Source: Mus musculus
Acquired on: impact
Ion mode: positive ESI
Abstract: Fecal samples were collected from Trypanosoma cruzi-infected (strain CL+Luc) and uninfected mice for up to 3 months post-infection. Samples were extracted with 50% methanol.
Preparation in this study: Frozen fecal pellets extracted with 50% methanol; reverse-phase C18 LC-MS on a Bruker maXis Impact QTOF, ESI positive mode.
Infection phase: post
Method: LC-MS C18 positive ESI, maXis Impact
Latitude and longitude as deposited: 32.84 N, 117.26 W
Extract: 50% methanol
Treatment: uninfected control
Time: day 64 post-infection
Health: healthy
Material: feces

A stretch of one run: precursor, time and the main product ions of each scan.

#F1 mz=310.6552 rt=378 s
95.091 <97> 105.073 <65> 119.090 <117> 123.048 <752> 145.104 <81> 147.122 <131> 159.120 <88> 186.026 <108> 199.151 <83> 202.021 <160> 204.037 <183> 220.030 <258> 222.047 <255> 230.016 <233> 238.040 <338> 239.043 <90> 240.056 <268> 248.026 <435> 249.028 <67> 266.035 <999> 267.037 <143> 284.047 <167>

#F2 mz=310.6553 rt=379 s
119.089 <113> 123.049 <390> 131.088 <122> 133.104 <102> 135.120 <117> 145.105 <124> 147.122 <147> 159.120 <168> 184.011 <143> 186.026 <160> 199.149 <119> 202.021 <176> 204.037 <154> 213.167 <106> 220.031 <329> 222.046 <242> 230.014 <194> 238.042 <488> 240.056 <340> 248.026 <536> 266.037 <999> 284.047 <205>

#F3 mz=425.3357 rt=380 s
95.090 <82> 107.089 <75> 109.107 <130> 119.091 <75> 123.048 <408> 124.052 <71> 135.122 <61> 137.065 <335> 145.105 <65> 147.120 <96> 149.065 <85> 149.100 <999> 150.104 <90> 151.079 <74> 161.138 <78> 163.079 <87> 177.094 <113> 189.132 <190> 201.129 <101> 253.198 <66> 371.301 <87> 389.308 <111>

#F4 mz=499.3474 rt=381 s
104.109 <11> 109.108 <20> 124.043 <14> 131.074 <24> 149.099 <31> 159.119 <10> 173.137 <13> 184.082 <11> 189.133 <11> 201.098 <11> 208.069 <12> 208.105 <10> 275.204 <11> 333.242 <36> 334.248 <12> 337.256 <12> 361.276 <11> 461.291 <15> 479.313 <15> 497.323 <353> 497.807 <41> 499.340 <999>

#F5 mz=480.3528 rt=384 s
86.102 <225> 95.091 <61> 104.112 <866> 109.106 <64> 123.120 <61> 125.004 <307> 133.107 <61> 145.106 <62> 149.100 <246> 149.135 <77> 151.079 <86> 159.121 <70> 175.115 <62> 181.029 <106> 184.077 <999> 189.131 <96> 240.101 <73> 337.276 <181> 411.328 <327> 429.343 <100> 478.328 <321> 480.347 <450>

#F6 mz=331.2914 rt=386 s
81.075 <582> 83.091 <547> 93.074 <276> 95.090 <999> 97.069 <297> 97.106 <531> 107.090 <363> 109.105 <763> 119.088 <256> 121.106 <678> 123.121 <337> 133.105 <601> 135.121 <666> 137.136 <242> 147.120 <472> 149.136 <563> 161.136 <358> 163.153 <396> 175.151 <292> 245.230 <460> 263.240 <432> 281.248 <231>

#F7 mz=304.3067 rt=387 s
91.059 <907> 92.063 <72> 212.240 <999> 213.244 <127> 254.289 <59> 284.298 <56> 304.303 <970>

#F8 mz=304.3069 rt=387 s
91.059 <999> 92.062 <55> 95.090 <21> 212.241 <971> 213.244 <125> 254.286 <46> 284.297 <46> 304.302 <783>

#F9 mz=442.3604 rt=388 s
81.075 <55> 85.033 <518> 95.091 <112> 109.105 <114> 121.107 <96> 123.122 <60> 133.106 <108> 135.121 <115> 137.136 <47> 144.106 <127> 145.054 <140> 145.105 <49> 147.122 <86> 149.101 <90> 151.080 <96> 159.121 <49> 175.115 <56> 189.131 <47> 191.110 <50> 219.214 <46> 440.339 <146> 442.354 <999>

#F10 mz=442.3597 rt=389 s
85.033 <558> 95.090 <95> 107.090 <77> 109.104 <102> 121.105 <119> 133.106 <54> 135.119 <65> 144.105 <118> 145.053 <151> 145.103 <84> 147.119 <74> 149.101 <182> 151.079 <166> 159.121 <94> 161.137 <101> 165.098 <62> 189.132 <83> 191.112 <108> 213.165 <70> 219.212 <56> 440.336 <104> 442.353 <999>

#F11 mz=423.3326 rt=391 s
105.073 <50> 107.090 <56> 119.090 <43> 121.105 <90> 123.048 <45> 123.121 <58> 135.121 <43> 145.105 <58> 147.121 <44> 149.100 <999> 149.136 <57> 150.103 <110> 151.080 <38> 159.118 <51> 175.115 <126> 187.150 <42> 189.131 <350> 190.134 <37> 191.109 <65> 201.130 <59> 203.147 <146> 252.270 <196>

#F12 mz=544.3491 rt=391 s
86.101 <45> 93.075 <27> 104.111 <176> 121.105 <24> 125.004 <78> 135.119 <21> 142.031 <41> 145.106 <22> 149.135 <25> 159.120 <21> 162.115 <36> 166.095 <22> 184.040 <26> 184.076 <999> 185.080 <54> 258.111 <49> 421.122 <739> 422.127 <194> 423.126 <39> 483.240 <32> 541.325 <31>

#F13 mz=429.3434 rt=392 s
95.090 <235> 105.075 <236> 107.090 <267> 109.105 <213> 133.106 <289> 145.105 <454> 147.121 <339> 155.088 <284> 157.104 <217> 159.121 <382> 161.136 <314> 173.100 <278> 183.120 <290> 213.167 <226> 255.214 <220> 303.235 <355> 353.251 <508> 393.280 <370> 411.293 <727> 411.327 <999> 412.294 <325> 412.330 <427>

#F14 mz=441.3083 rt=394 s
85.034 <186> 93.075 <181> 95.091 <196> 105.075 <178> 107.091 <182> 109.106 <151> 121.107 <189> 123.121 <179> 133.105 <216> 135.122 <263> 145.105 <162> 147.120 <262> 149.100 <802> 151.080 <999> 159.122 <184> 161.137 <346> 173.137 <172> 175.117 <185> 189.132 <460> 191.110 <419> 235.172 <266> 439.249 <150>

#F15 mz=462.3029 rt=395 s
95.091 <117> 109.105 <98> 121.105 <126> 133.105 <99> 135.122 <106> 149.100 <999> 150.103 <130> 151.078 <219> 155.014 <145> 161.137 <88> 175.116 <170> 184.077 <109> 189.131 <508> 190.135 <108> 191.110 <161> 290.287 <779> 291.291 <202> 308.297 <370> 309.303 <87> 444.287 <104> 460.290 <100> 462.298 <164>

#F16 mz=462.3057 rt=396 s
93.074 <54> 95.092 <88> 105.075 <69> 109.104 <68> 119.091 <71> 132.108 <81> 133.106 <62> 135.122 <58> 147.120 <54> 149.100 <999> 150.103 <84> 151.079 <178> 159.123 <57> 175.117 <146> 189.132 <487> 191.110 <143> 203.147 <117> 290.288 <270> 291.294 <75> 308.298 <119> 309.301 <74> 462.299 <101>

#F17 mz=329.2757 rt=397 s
67.060 <171> 79.060 <226> 81.075 <513> 93.075 <344> 95.090 <999> 105.075 <192> 107.090 <370> 109.105 <665> 119.090 <266> 121.106 <441> 123.121 <249> 131.089 <180> 133.106 <325> 135.121 <394> 139.115 <190> 145.106 <220> 147.121 <250> 149.137 <159> 155.111 <167> 161.138 <208> 261.224 <342> 279.234 <312>

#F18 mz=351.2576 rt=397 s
93.072 <11> 109.105 <15> 119.091 <13> 121.031 <12> 123.049 <54> 179.039 <25> 349.237 <133> 351.254 <999>

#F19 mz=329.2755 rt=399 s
67.060 <265> 79.061 <259> 81.075 <822> 91.059 <245> 93.074 <418> 95.090 <890> 107.091 <454> 109.105 <999> 119.090 <321> 121.106 <639> 123.122 <391> 131.089 <285> 133.106 <322> 135.122 <499> 145.105 <238> 147.122 <236> 149.136 <212> 159.122 <199> 161.136 <259> 173.136 <186> 261.225 <305> 279.235 <340>

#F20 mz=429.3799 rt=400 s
81.075 <46> 95.088 <63> 106.055 <51> 119.089 <50> 121.106 <107> 123.120 <55> 133.105 <68> 135.084 <50> 135.120 <55> 145.065 <81> 145.104 <60> 147.120 <67> 149.100 <999> 149.135 <70> 150.102 <127> 173.134 <53> 175.115 <175> 189.131 <476> 190.135 <49> 203.147 <56> 255.209 <73> 427.243 <68>

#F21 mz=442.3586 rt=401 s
83.091 <204> 95.090 <489> 107.091 <216> 109.105 <585> 121.106 <197> 123.120 <372> 133.106 <244> 145.104 <200> 147.122 <227> 149.100 <714> 151.080 <361> 159.122 <263> 161.138 <271> 173.136 <178> 175.151 <174> 189.130 <210> 191.111 <437> 221.228 <160> 239.239 <196> 423.329 <185> 425.341 <269> 442.355 <999>

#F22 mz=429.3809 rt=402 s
106.054 <250> 107.090 <115> 109.106 <175> 121.106 <244> 133.104 <135> 135.121 <119> 145.065 <363> 145.106 <119> 147.119 <207> 149.100 <999> 150.103 <191> 151.079 <115> 157.105 <127> 159.122 <120> 161.137 <135> 163.077 <209> 175.115 <232> 189.131 <686> 280.265 <204> 411.331 <135> 411.360 <138> 427.296 <403>

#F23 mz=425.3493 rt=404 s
95.090 <37> 107.090 <28> 109.105 <33> 121.106 <48> 135.119 <32> 149.100 <999> 149.137 <40> 150.104 <118> 151.080 <60> 159.123 <29> 163.116 <43> 175.115 <127> 187.115 <32> 189.130 <380> 190.134 <39> 191.110 <37> 201.131 <49> 203.148 <106> 203.184 <29> 215.147 <29> 257.193 <45> 335.191 <31>

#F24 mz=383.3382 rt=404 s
81.075 <255> 95.090 <331> 105.074 <350> 107.089 <438> 109.105 <330> 121.105 <311> 123.121 <232> 131.089 <341> 133.105 <606> 135.120 <242> 145.105 <950> 147.121 <655> 149.136 <270> 157.105 <988> 159.121 <999> 161.136 <400> 173.136 <444> 185.135 <315> 199.151 <377> 213.167 <302> 281.228 <286> 365.322 <532>

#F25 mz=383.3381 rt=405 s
81.075 <411> 95.090 <348> 105.074 <305> 107.090 <362> 109.105 <395> 119.090 <246> 121.106 <369> 131.089 <366> 133.105 <564> 135.121 <377> 145.105 <999> 147.121 <716> 149.137 <306> 157.105 <955> 159.121 <960> 161.136 <392> 173.137 <365> 199.153 <311> 213.167 <353> 281.229 <235> 365.324 <566> 383.332 <241>

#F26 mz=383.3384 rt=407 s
81.075 <460> 93.074 <285> 95.090 <417> 105.074 <451> 107.090 <497> 109.106 <312> 119.090 <277> 121.106 <282> 123.121 <234> 131.090 <273> 133.105 <556> 135.121 <313> 145.106 <869> 147.121 <631> 149.137 <300> 157.105 <821> 159.121 <999> 161.136 <527> 171.120 <268> 173.136 <356> 199.153 <337> 365.322 <406>

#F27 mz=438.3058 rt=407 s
84.086 <21> 98.988 <30> 149.100 <27> 155.014 <68> 266.287 <999> 267.290 <233> 268.293 <20> 284.298 <193> 285.301 <49> 364.264 <56> 420.290 <53> 438.301 <105>

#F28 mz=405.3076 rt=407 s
107.090 <237> 109.105 <200> 119.089 <181> 121.106 <191> 145.105 <501> 147.121 <317> 149.136 <296> 159.120 <182> 161.137 <182> 165.095 <120> 187.151 <150> 199.153 <299> 201.165 <206> 213.167 <195> 215.183 <321> 227.183 <175> 309.261 <999> 310.266 <218> 337.254 <276> 355.265 <505> 369.283 <175> 373.275 <131>

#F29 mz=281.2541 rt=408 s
67.061 <187> 79.059 <215> 81.075 <728> 83.090 <383> 91.057 <202> 93.074 <484> 95.090 <999> 97.106 <379> 105.075 <307> 107.089 <535> 109.106 <567> 119.089 <377> 121.105 <404> 123.120 <238> 133.104 <579> 135.120 <290> 137.099 <175> 137.136 <172> 147.120 <262> 149.137 <218> 161.136 <182> 163.152 <181>

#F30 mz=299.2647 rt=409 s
79.059 <211> 81.075 <562> 83.090 <424> 91.059 <165> 93.075 <459> 95.090 <999> 97.069 <179> 97.105 <380> 105.074 <199> 107.090 <454> 109.105 <641> 119.090 <363> 121.105 <470> 123.121 <270> 133.105 <487> 135.120 <386> 137.136 <147> 147.120 <340> 149.136 <350> 161.136 <255> 163.151 <258> 175.151 <216>

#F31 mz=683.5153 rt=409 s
109.106 <17> 147.122 <11> 242.287 <25> 353.176 <19> 385.354 <10> 387.239 <12> 680.427 <45> 680.472 <22> 680.929 <15> 681.359 <15> 681.461 <43> 683.506 <999>

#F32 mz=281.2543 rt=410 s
69.075 <206> 79.059 <201> 81.075 <539> 83.090 <308> 91.059 <198> 93.074 <342> 95.090 <999> 97.106 <282> 105.074 <284> 107.090 <355> 109.106 <561> 119.090 <322> 121.106 <542> 123.120 <125> 133.105 <479> 135.121 <240> 137.136 <151> 147.120 <305> 149.137 <251> 161.136 <211> 163.151 <134> 175.153 <160>

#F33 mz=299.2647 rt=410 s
69.075 <138> 79.060 <170> 81.074 <432> 83.091 <345> 91.059 <237> 93.074 <338> 95.090 <999> 97.106 <335> 105.074 <185> 107.090 <356> 109.105 <491> 111.122 <129> 119.089 <267> 121.105 <477> 123.120 <230> 133.105 <327> 135.121 <323> 147.121 <272> 149.136 <301> 161.136 <240> 163.153 <183> 175.152 <122>

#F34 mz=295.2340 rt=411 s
79.058 <384> 81.075 <346> 83.054 <230> 91.059 <279> 93.075 <685> 95.090 <507> 97.068 <169> 105.075 <341> 107.090 <482> 109.106 <489> 119.089 <329> 121.104 <258> 131.091 <174> 133.105 <281> 135.120 <380> 149.025 <167> 149.137 <235> 151.115 <999> 153.132 <297> 161.137 <351> 163.116 <311> 179.147 <892>

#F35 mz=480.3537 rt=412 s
86.101 <214> 98.989 <24> 104.111 <695> 105.115 <45> 125.004 <453> 149.100 <140> 165.094 <56> 166.066 <56> 181.030 <254> 182.033 <20> 184.077 <999> 185.079 <58> 240.103 <261> 241.107 <35> 356.151 <22> 480.347 <834>

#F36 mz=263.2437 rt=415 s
67.060 <326> 79.060 <283> 81.075 <615> 91.060 <325> 93.075 <405> 95.090 <999> 97.070 <158> 105.074 <365> 107.090 <393> 109.105 <636> 119.091 <357> 121.106 <385> 123.122 <218> 133.105 <494> 135.121 <369> 147.121 <417> 149.138 <151> 161.137 <349> 175.152 <207> 189.168 <158> 245.230 <392> 263.242 <341>

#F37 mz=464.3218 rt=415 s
81.075 <28> 95.090 <33> 98.989 <52> 109.105 <22> 149.101 <141> 150.104 <22> 155.015 <93> 165.096 <24> 189.131 <94> 203.146 <31> 292.303 <999> 293.306 <242> 310.315 <247> 311.318 <63> 390.279 <83> 446.305 <52> 464.317 <130>

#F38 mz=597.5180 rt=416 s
83.091 <142> 97.106 <266> 109.106 <105> 111.121 <215> 125.137 <130> 133.105 <123> 147.121 <147> 149.137 <125> 151.116 <143> 161.137 <155> 163.152 <116> 165.132 <163> 175.153 <139> 179.147 <158> 189.168 <108> 193.163 <176> 207.178 <109> 245.230 <566> 246.233 <116> 263.241 <999> 264.244 <220> 281.251 <492>

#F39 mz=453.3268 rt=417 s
86.102 <9> 105.076 <12> 109.107 <10> 115.041 <188> 119.090 <8> 121.105 <10> 123.046 <8> 123.122 <12> 132.105 <14> 133.108 <9> 135.122 <21> 137.064 <39> 149.065 <10> 149.102 <13> 161.137 <8> 165.096 <31> 189.129 <12> 205.130 <10> 213.165 <11> 361.275 <30> 362.273 <9> 453.321 <999>

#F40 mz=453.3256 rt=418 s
107.091 <58> 109.106 <39> 115.040 <148> 119.093 <24> 121.106 <54> 123.050 <24> 132.107 <47> 135.120 <42> 137.064 <47> 147.121 <27> 149.101 <29> 151.078 <28> 159.121 <32> 161.137 <38> 165.094 <119> 177.094 <29> 205.123 <67> 317.249 <46> 357.279 <79> 358.286 <40> 361.277 <52> 453.319 <999>

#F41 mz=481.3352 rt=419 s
104.112 <96> 123.122 <26> 125.004 <37> 133.105 <19> 149.099 <46> 150.103 <18> 165.094 <104> 173.138 <17> 180.069 <19> 181.031 <24> 184.077 <111> 187.041 <50> 191.112 <22> 205.130 <18> 224.095 <127> 231.142 <29> 240.103 <42> 317.249 <174> 318.254 <52> 348.218 <22> 479.314 <24> 481.330 <999>

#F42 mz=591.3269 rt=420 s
124.080 <23> 180.106 <358> 181.109 <48> 299.142 <135> 300.146 <24> 301.158 <999> 302.161 <187> 303.172 <190> 304.175 <40> 466.236 <335> 467.238 <101>

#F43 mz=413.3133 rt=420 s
81.074 <109> 93.074 <111> 95.091 <142> 107.091 <100> 109.105 <100> 119.090 <103> 121.105 <97> 123.048 <249> 124.053 <142> 135.121 <253> 137.064 <999> 138.066 <108> 145.106 <87> 147.122 <128> 149.064 <126> 153.131 <86> 161.136 <112> 163.079 <277> 177.095 <636> 189.097 <107> 191.110 <330> 201.171 <96>

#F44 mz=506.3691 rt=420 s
86.101 <155> 104.111 <916> 105.113 <55> 125.004 <420> 166.066 <43> 181.030 <254> 184.077 <999> 185.080 <74> 240.103 <284> 241.105 <30> 506.363 <964>

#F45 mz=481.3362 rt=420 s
104.112 <17> 123.121 <12> 125.004 <14> 126.027 <11> 133.106 <11> 134.064 <11> 149.099 <25> 165.095 <47> 177.097 <15> 181.033 <10> 184.077 <38> 187.040 <12> 189.132 <12> 205.124 <16> 224.096 <101> 225.097 <11> 231.142 <11> 280.156 <11> 292.159 <18> 315.231 <10> 317.247 <35> 481.331 <999>

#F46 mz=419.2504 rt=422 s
95.090 <256> 107.090 <264> 109.106 <239> 123.122 <177> 133.106 <157> 135.121 <221> 145.105 <143> 147.121 <224> 149.137 <187> 151.115 <158> 161.135 <238> 163.153 <167> 175.153 <211> 189.168 <173> 197.085 <999> 198.087 <142> 201.167 <166> 215.181 <183> 235.099 <138> 257.229 <143> 399.329 <374> 400.332 <148>

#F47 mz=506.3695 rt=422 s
86.101 <214> 95.091 <27> 98.988 <29> 104.112 <849> 105.112 <50> 125.004 <433> 131.076 <83> 133.106 <25> 143.015 <24> 151.076 <22> 166.069 <60> 181.029 <305> 182.034 <28> 184.077 <999> 185.078 <54> 215.185 <22> 240.104 <304> 503.320 <53> 504.324 <43>

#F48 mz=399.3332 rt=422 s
95.090 <469> 105.075 <225> 107.090 <320> 109.105 <408> 119.090 <314> 121.106 <413> 133.105 <332> 135.120 <410> 147.121 <549> 149.138 <392> 159.121 <278> 161.136 <393> 163.153 <355> 175.152 <477> 189.167 <308> 201.167 <347> 203.182 <263> 215.184 <579> 237.189 <266> 257.229 <260> 289.220 <237> 399.327 <999>

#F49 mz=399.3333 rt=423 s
81.074 <337> 95.090 <567> 107.089 <386> 109.105 <559> 119.089 <323> 121.105 <519> 123.122 <309> 133.105 <657> 135.121 <712> 147.121 <682> 149.137 <623> 159.121 <363> 161.137 <912> 173.137 <320> 175.152 <715> 189.167 <348> 201.168 <418> 203.183 <309> 215.182 <755> 229.197 <295> 243.212 <348> 399.329 <999>

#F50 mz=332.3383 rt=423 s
91.059 <607> 92.062 <40> 135.120 <23> 240.272 <999> 241.275 <108> 332.334 <849>

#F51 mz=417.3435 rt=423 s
95.090 <322> 107.089 <230> 109.106 <239> 119.089 <198> 121.105 <229> 133.104 <331> 135.121 <283> 147.121 <284> 149.137 <342> 161.137 <391> 163.153 <196> 175.153 <364> 187.153 <183> 189.168 <182> 201.167 <297> 215.181 <356> 243.213 <250> 257.229 <201> 317.250 <204> 399.328 <999> 400.330 <283> 415.307 <376>

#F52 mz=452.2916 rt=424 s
81.075 <98> 93.075 <68> 95.090 <127> 105.073 <48> 107.090 <97> 109.105 <120> 116.021 <88> 120.015 <292> 121.000 <145> 121.106 <173> 123.121 <65> 133.106 <55> 135.121 <121> 138.026 <421> 147.120 <66> 149.135 <184> 151.042 <50> 151.079 <48> 162.025 <999> 163.030 <68> 163.152 <80> 180.036 <105>

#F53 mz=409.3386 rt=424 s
83.092 <89> 86.100 <84> 95.088 <103> 107.090 <92> 121.106 <114> 123.048 <999> 124.051 <110> 133.105 <98> 135.121 <115> 137.063 <127> 147.122 <133> 149.063 <196> 161.137 <129> 163.079 <301> 175.153 <117> 215.180 <95> 233.084 <113> 243.213 <87> 371.296 <319> 372.302 <92> 391.324 <433> 392.326 <118>

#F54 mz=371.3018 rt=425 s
81.075 <360> 93.074 <357> 95.090 <685> 105.074 <370> 107.089 <440> 109.106 <708> 119.090 <554> 121.105 <679> 133.106 <632> 135.121 <988> 147.121 <999> 149.136 <577> 159.121 <494> 161.136 <812> 163.152 <431> 173.137 <508> 175.151 <583> 187.151 <533> 201.167 <553> 211.151 <344> 215.183 <603> 261.187 <367>

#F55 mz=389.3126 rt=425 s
93.074 <216> 95.091 <303> 105.074 <198> 107.090 <236> 109.106 <316> 119.090 <288> 121.105 <305> 133.106 <388> 135.121 <505> 147.121 <480> 149.137 <510> 161.136 <465> 175.152 <295> 187.152 <235> 201.167 <254> 215.182 <322> 229.199 <263> 261.188 <257> 275.202 <201> 321.260 <201> 371.297 <999> 372.303 <251>

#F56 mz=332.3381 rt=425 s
91.059 <783> 92.063 <54> 95.090 <36> 107.091 <31> 109.106 <34> 119.087 <31> 123.121 <34> 240.235 <47> 240.273 <825> 241.276 <120> 332.335 <999>

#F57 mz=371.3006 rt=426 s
93.075 <306> 95.090 <411> 105.073 <420> 107.090 <750> 109.106 <645> 119.090 <512> 121.106 <560> 133.105 <750> 135.120 <661> 145.104 <410> 147.121 <999> 149.136 <563> 159.121 <754> 161.136 <850> 163.151 <366> 173.136 <444> 175.152 <449> 187.153 <360> 201.166 <340> 215.183 <666> 261.188 <444> 275.201 <312>

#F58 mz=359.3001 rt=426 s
81.074 <185> 93.075 <292> 95.090 <425> 105.076 <150> 107.090 <433> 109.104 <363> 119.091 <136> 121.106 <628> 133.105 <165> 135.121 <999> 145.106 <160> 147.119 <213> 149.137 <649> 151.116 <163> 161.136 <260> 163.151 <268> 177.132 <276> 209.159 <171> 249.190 <190> 277.221 <219> 323.283 <141> 359.296 <221>

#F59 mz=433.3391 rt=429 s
105.073 <37> 107.091 <71> 109.105 <34> 113.063 <44> 121.106 <45> 131.090 <38> 133.106 <35> 135.122 <65> 147.121 <134> 149.137 <50> 159.121 <72> 161.137 <132> 173.136 <95> 175.153 <51> 179.042 <43> 255.214 <719> 256.217 <173> 273.225 <999> 274.228 <216> 357.280 <54> 415.323 <227> 416.326 <72>

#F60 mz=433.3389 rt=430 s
95.091 <45> 109.105 <43> 121.105 <62> 123.123 <55> 133.105 <68> 135.120 <58> 145.105 <95> 147.121 <177> 149.137 <70> 151.079 <51> 159.122 <102> 161.137 <141> 163.116 <48> 173.136 <85> 215.183 <49> 255.214 <753> 256.217 <159> 273.224 <999> 274.228 <265> 357.285 <106> 415.324 <227> 431.355 <43>

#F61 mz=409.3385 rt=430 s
95.091 <111> 97.106 <51> 105.072 <47> 109.105 <110> 111.048 <71> 113.003 <118> 121.107 <55> 123.049 <999> 124.051 <82> 133.107 <105> 137.063 <205> 145.106 <57> 149.063 <180> 151.077 <92> 163.079 <208> 169.032 <62> 191.111 <84> 201.168 <45> 391.323 <557> 392.327 <132> 393.324 <86> 407.282 <76>

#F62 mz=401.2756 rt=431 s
95.090 <61> 107.091 <28> 109.104 <26> 119.089 <28> 121.106 <41> 123.083 <32> 123.122 <38> 133.105 <24> 135.120 <53> 147.121 <51> 149.137 <38> 150.072 <29> 151.079 <999> 152.083 <101> 177.094 <90> 189.096 <30> 191.110 <347> 192.112 <41> 203.108 <30> 205.124 <88> 206.131 <25> 215.181 <27>

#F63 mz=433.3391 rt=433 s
109.105 <34> 113.064 <51> 121.105 <42> 133.105 <44> 135.121 <42> 145.105 <56> 147.121 <168> 149.099 <58> 149.137 <41> 159.121 <95> 161.137 <197> 173.136 <79> 175.153 <36> 255.214 <999> 256.217 <223> 257.224 <38> 273.224 <861> 274.227 <200> 357.281 <51> 397.313 <36> 415.323 <192> 416.326 <54>
